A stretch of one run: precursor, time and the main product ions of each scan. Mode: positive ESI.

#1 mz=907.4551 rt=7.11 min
187.1055 3
312.1573 3
443.2392 12
443.7378 3
463.2257 2
470.2067 2
487.2164 9
488.2209 4
488.2689 3
505.2621 7
558.1564 3
558.2890 2
572.1791 2
586.2875 15
587.2932 8
597.7639 3
652.3135 2
681.3898 5
691.3494 2
699.3685 10
701.3797 3
731.9037 3
734.3340 3
836.4169 2
885.4703 40
886.4725 19
887.4763 8
907.4516 100

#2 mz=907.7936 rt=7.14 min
300.1889 5
434.2323 5
443.2391 8
471.2005 5
487.2169 15
487.9368 6
488.2190 5
558.2889 5
572.1754 4
586.2841 19
587.2833 11
681.3874 8
682.3942 6
699.3703 9
701.3774 5
731.4086 5
836.4163 5
885.4728 100
886.4735 51
887.4745 11
888.4695 6

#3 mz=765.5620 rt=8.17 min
188.0560 5
236.1105 54
237.1141 12
275.0859 5
293.0974 80
293.1313 100
294.1013 12
294.1344 16
295.1275 5
311.1079 23
380.1647 18
398.1745 16
473.1565 4
506.1923 9
549.2003 5
567.2100 33
568.2123 12
569.2068 5
585.2210 34
586.2208 9
587.2225 7
717.3966 5

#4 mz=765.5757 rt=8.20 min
188.0553 5
236.1102 54
237.1115 10
275.0867 5
293.0976 56
293.1317 100
294.1015 12
294.1356 15
296.1269 6
302.1031 5
311.1080 17
380.1623 6
398.1749 8
506.1939 10
567.2095 17
569.2077 5
577.2847 6
585.2210 40
586.2238 10
603.2342 6
728.8632 6

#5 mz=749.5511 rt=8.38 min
216.0864 4
236.1102 79
237.1134 17
277.1031 55
278.1070 10
293.1320 100
294.1349 27
295.1247 8
364.1696 8
382.1784 19
383.1812 9
508.2089 6
569.2271 35
570.2285 13
571.2286 7

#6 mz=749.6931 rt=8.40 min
216.0868 5
236.1106 84
237.1148 11
277.1025 52
278.1062 7
293.1313 100
294.1351 24
295.1142 10
364.1683 10
365.1730 5
382.1800 12
383.1808 5
508.2105 9
569.2263 40
570.2292 12
571.2271 7

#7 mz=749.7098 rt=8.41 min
216.0870 5
236.1105 75
237.1141 12
238.1107 5
277.1025 46
278.1050 6
293.1317 100
294.1347 17
295.1145 13
364.1697 7
382.1781 17
383.1815 4
508.2102 11
569.2266 31
570.2296 12

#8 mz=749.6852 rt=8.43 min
216.0868 8
236.1105 84
237.1140 14
277.1031 37
278.1049 8
293.1322 100
294.1350 23
295.1139 17
364.1675 6
382.1794 13
508.2098 10
509.2146 4
551.2172 5
569.2260 36
570.2312 13
571.2307 4

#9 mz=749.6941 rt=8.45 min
216.0869 11
236.1103 79
237.1140 12
254.1203 4
277.1029 37
293.1316 100
294.1349 20
295.1146 16
364.1682 12
382.1776 16
508.2097 13
569.2256 30
570.2281 16

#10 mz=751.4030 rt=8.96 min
302.1010 5
515.2631 5
551.2707 4
587.2341 9
680.3622 8
729.4156 11
730.4196 4
751.3986 100

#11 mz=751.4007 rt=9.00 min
302.1005 9
431.2736 5
585.2179 6
648.3580 9
680.3671 6
723.6409 7
729.4160 8
730.4261 6
751.3983 100

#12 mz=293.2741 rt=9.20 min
236.1106 100
237.1134 18
265.1367 11

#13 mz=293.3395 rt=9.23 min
236.1106 100
237.1146 17
238.1072 6
265.1365 13
266.1396 4

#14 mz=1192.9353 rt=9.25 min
236.1108 10
293.1319 48
294.1356 5
380.1620 15
398.1736 100
399.1761 18
400.1748 7

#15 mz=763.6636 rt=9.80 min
236.1104 100
237.1137 25
238.1091 10
254.1200 8
265.1361 4
293.1318 99
294.1347 22
295.1265 7
382.1790 37
383.1833 14
404.1620 8

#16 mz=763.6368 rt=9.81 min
236.1102 98
237.1142 21
238.1066 6
254.1212 12
293.1316 100
294.1345 18
295.1311 6
379.2140 5
382.1782 53
383.1810 19
384.1746 7
404.1599 7
405.1660 5

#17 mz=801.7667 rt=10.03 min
236.1103 33
237.1147 9
311.1419 100
312.1443 24
313.1386 9

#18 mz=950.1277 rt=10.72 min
165.1277 15
173.1329 11
193.1586 25
211.1695 66
225.1116 13
231.1748 10
237.1125 10
247.1316 20
257.1898 10
259.2050 15
269.1530 10
287.1633 19
305.1744 18
327.1952 11
341.2105 12
381.2415 12
399.2525 15
421.2725 14
439.2837 48
440.2878 15
457.2935 100
458.2963 31
459.2997 11
475.3033 17
913.5787 14
914.5858 13
931.5923 26
932.5972 21

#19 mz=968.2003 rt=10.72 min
165.1272 11
193.1588 13
201.1624 11
205.1589 12
207.1018 9
211.1480 9
211.1695 40
212.1734 11
219.1745 10
233.1908 10
287.1637 19
305.1740 16
381.2422 9
399.2505 13
421.2726 11
439.2834 28
440.2853 10
456.3099 22
457.2940 100
458.2977 25
474.3208 38
475.3123 15
873.5456 9
913.5829 13
931.5908 28
932.5984 20
949.6024 22
950.6046 11

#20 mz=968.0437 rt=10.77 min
360.2155 5
438.2993 15
439.3006 5
456.3103 62
457.3131 26
458.3152 5
474.3214 100
475.3238 33
476.3259 7

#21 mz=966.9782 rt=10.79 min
360.2166 4
438.2988 14
439.3011 5
456.3104 64
457.3132 21
474.3215 100
475.3241 30
476.3262 6

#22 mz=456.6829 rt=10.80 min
173.1324 64
209.1326 65
235.1509 44
253.1966 54
287.1623 100
355.2231 49
360.2179 69
394.3111 44
438.2978 72
439.2888 70

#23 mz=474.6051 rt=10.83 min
183.1171 13
185.1322 12
195.1162 10
199.1492 15
209.1323 11
213.1641 10
215.1427 10
221.1314 11
223.1469 12
224.1278 12
241.1942 10
272.2016 12
287.1638 14
290.1763 11
314.2128 12
332.2209 32
333.2244 10
342.2070 21
360.2166 44
361.2203 11
368.2940 26
378.2281 15
394.3103 20
395.3141 11
438.2996 62
439.3027 20
456.3096 100
457.3120 31

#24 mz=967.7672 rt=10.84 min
378.2261 4
438.2992 14
439.2953 4
456.3098 67
457.3131 19
474.3214 100
475.3233 30
476.3257 6

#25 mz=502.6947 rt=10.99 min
160.0972 100
161.0997 12
169.1044 4
173.1326 6
175.1497 5
197.1325 6
199.1462 5
201.1643 4
202.1073 16
255.1395 4
270.1696 7
283.1725 4
296.1850 4
343.1888 4
360.2527 4
378.2632 43
379.2658 11
388.2487 5
405.2614 4
406.2571 32
407.2631 9
466.3287 4
484.3397 19
485.3415 4

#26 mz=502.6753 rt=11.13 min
160.0978 100
161.1015 16
172.0961 8
187.1489 11
197.1309 8
199.1506 8
202.1064 22
215.1432 12
270.1697 14
336.2148 12
343.1877 11
350.2299 8
360.2518 8
378.2642 54
379.2666 28
406.2564 45
407.2610 8
484.3409 31

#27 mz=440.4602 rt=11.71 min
243.2321 13
268.2638 6
299.2577 100
300.2595 31

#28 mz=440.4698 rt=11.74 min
243.2331 13
268.2640 9
299.2585 100
300.2614 19
301.2647 5

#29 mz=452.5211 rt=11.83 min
216.0631 4
237.2206 6
280.2630 16
311.2579 100
312.2610 27

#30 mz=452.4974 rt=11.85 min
280.2635 16
311.2584 100
312.2608 26

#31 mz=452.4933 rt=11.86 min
280.2624 16
311.2582 100
312.2611 23

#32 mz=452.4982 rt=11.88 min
237.2207 5
280.2634 12
311.2578 100
312.2610 23

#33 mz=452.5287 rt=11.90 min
237.2222 7
280.2639 14
311.2574 100
312.2605 22

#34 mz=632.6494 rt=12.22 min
222.0963 15
249.1210 6
250.1256 100
251.1295 23
252.1223 5
278.1204 39
279.1239 5
296.1306 13
304.1342 7
320.1303 6
340.1720 7
354.1892 6
396.1997 11
414.2086 5
424.1937 15
436.2249 5
442.2044 15
443.2059 6
460.2128 15
461.2184 9
478.2269 8
560.3178 13
561.3218 5
578.3265 13
596.3391 22
597.3395 13
614.3502 12
615.3504 7

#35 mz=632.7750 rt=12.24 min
222.0941 14
250.1259 100
251.1292 16
268.1344 5
278.1203 26
279.1230 5
296.1308 7
354.1869 4
396.1979 6
414.2062 5
424.1935 11
442.2033 18
443.2063 9
460.2130 17
461.2159 7
478.2230 4
560.3182 10
578.3305 10
579.3286 7
596.3391 22
597.3406 12
614.3476 13
615.3497 8

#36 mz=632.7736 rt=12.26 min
222.0952 10
250.1261 100
251.1288 16
278.1213 35
279.1235 4
296.1314 8
320.1289 4
372.1977 4
384.1978 6
396.1968 10
414.2092 6
424.1924 10
432.2179 5
436.2311 4
442.2041 26
443.2073 7
460.2122 12
461.2181 7
542.3080 6
560.3156 8
561.3189 6
578.3277 11
579.3309 5
596.3380 21
597.3419 10
614.3507 13
615.3533 7

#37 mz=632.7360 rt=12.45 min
250.1264 100
251.1292 14
266.1206 5
268.1363 6
278.1207 23
354.1880 11
372.1981 11
396.1980 6
414.2084 7
442.2037 11
460.2143 17
461.2173 5
560.3167 7
578.3288 17
579.3312 7
596.3395 30
597.3425 12
614.3505 27
615.3528 10

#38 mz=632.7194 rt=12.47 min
250.1263 100
251.1294 14
266.1205 5
268.1360 6
278.1206 24
279.1237 4
354.1877 12
372.1981 11
396.1979 6
414.2088 8
424.1923 4
442.2036 12
460.2142 18
461.2167 6
560.3185 7
578.3286 20
579.3320 8
596.3399 33
597.3422 12
614.3501 28
615.3530 11

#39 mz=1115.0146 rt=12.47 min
250.1257 23
268.1374 4
278.1195 13
354.1877 7
372.1964 8
396.1991 4
442.2007 4
454.2383 4
460.2125 14
472.2512 4
560.3192 10
561.3226 6
578.3292 20
579.3311 11
596.3383 100
597.3424 38
598.3414 11
614.3497 91
615.3513 51
616.3529 17

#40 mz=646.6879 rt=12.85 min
165.1269 5
250.1260 100
251.1291 16
252.1232 5
266.1220 6
268.1368 8
278.1199 19
296.1314 4
368.2025 9
372.1979 7
386.2136 11
410.2124 7
414.2070 5
428.2226 7
456.2191 13
468.2559 6
474.2300 14
475.2341 5
486.2648 6
556.3237 5
574.3333 10
592.3446 29
593.3465 8
610.3540 30
611.3547 17
612.3505 6
628.3643 23
629.3670 15

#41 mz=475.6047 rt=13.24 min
159.1167 61
173.1326 59
183.1171 53
185.1328 47
187.1478 63
191.1436 42
197.1330 56
199.1483 77
201.1276 38
201.1644 49
209.1331 70
211.1481 76
213.1631 51
215.1427 37
223.1480 40
225.1632 46
227.1432 38
229.1589 56
237.1632 39
269.1524 44
285.1482 47
287.1637 54
303.1588 47
325.1794 39
343.1902 49
421.2720 37
439.2835 68
457.2938 100

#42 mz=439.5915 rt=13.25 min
157.1009 44
185.1321 45
187.1488 57
195.1172 58
197.1320 60
199.1486 86
201.1643 50
209.1316 74
210.1377 48
211.1481 85
213.1644 79
221.1317 66
223.1485 100
225.1640 72
235.1478 75
236.1524 43
237.1635 57
239.1785 83
249.1632 56
251.1776 79
255.1736 45
293.2265 53
297.1836 44
307.2416 44
315.1934 44
353.2107 80
421.2715 84
422.2765 53

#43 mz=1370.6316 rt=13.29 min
193.1590 32
201.1637 14
229.1588 10
233.1155 9
241.1956 9
247.1335 9
297.2220 16
315.1938 15
325.1800 16
343.1898 29
361.2026 14
403.2612 10
421.2721 29
437.2663 14
439.2836 100
440.2849 38
441.2895 14
455.2780 29
457.2941 97
458.2966 21
799.4765 11
877.5604 21
878.5613 11
895.5707 28
896.5773 21
897.5779 13
913.5814 22
914.5872 15

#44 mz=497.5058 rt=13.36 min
357.2073 13
365.2448 28
383.1792 15
395.2527 12
401.1916 100
402.1968 30
421.2739 10
439.2867 16
440.2810 16
457.2933 36
458.3014 17
475.3045 17
476.3083 13
479.2736 15
492.3290 20

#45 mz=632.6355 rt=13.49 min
250.1261 100
251.1295 13
266.1210 8
268.1364 25
269.1416 4
278.1206 19
296.1318 5
354.1874 5
372.1988 5
414.2079 5
442.2038 22
443.2072 7
460.2142 47
461.2168 13
560.3186 6
578.3279 10
579.3327 5
596.3394 52
597.3423 17
598.3420 5
614.3496 23
615.3535 11

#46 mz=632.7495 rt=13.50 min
250.1264 100
251.1289 18
252.1224 5
266.1206 7
268.1364 24
269.1396 5
278.1211 23
279.1245 5
296.1313 6
354.1882 4
372.1986 7
414.2075 5
442.2040 25
443.2071 9
460.2146 45
461.2172 14
560.3165 5
578.3288 14
579.3316 7
596.3395 66
597.3426 26
598.3413 6
614.3503 38
615.3523 13

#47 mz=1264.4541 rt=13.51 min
460.2136 5
596.3398 45
597.3420 18
598.3420 7
614.3509 100
615.3530 42
616.3527 11

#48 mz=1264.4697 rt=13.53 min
596.3398 41
597.3430 16
598.3423 5
614.3511 100
615.3537 36
616.3534 11

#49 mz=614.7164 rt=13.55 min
250.1263 100
251.1298 16
252.1206 5
266.1214 7
268.1366 24
269.1404 4
278.1208 21
279.1239 5
296.1318 9
372.1982 6
414.2101 5
442.2029 23
443.2051 6
460.2141 46
461.2172 14
560.3166 5
578.3278 13
579.3325 4
596.3406 68
597.3425 31
598.3408 11

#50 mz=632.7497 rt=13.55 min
250.1265 100
251.1295 14
266.1205 6
268.1367 24
269.1396 5
278.1208 20
296.1311 4
372.1987 5
442.2038 22
443.2072 7
460.2148 45
461.2176 12
560.3171 4
578.3282 13
579.3330 4
596.3403 57
597.3433 21
598.3422 7
614.3508 29
615.3534 12

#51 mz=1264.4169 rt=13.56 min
250.1262 4
460.2132 7
596.3395 47
597.3424 20
598.3403 5
614.3503 100
615.3528 42
616.3525 13

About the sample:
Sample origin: Sorangium cellulosum
MS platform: maXis 4G
Sample: strain: So ceGT47; method: SPL-MS2; medium: H medium; extract: culture extract
Data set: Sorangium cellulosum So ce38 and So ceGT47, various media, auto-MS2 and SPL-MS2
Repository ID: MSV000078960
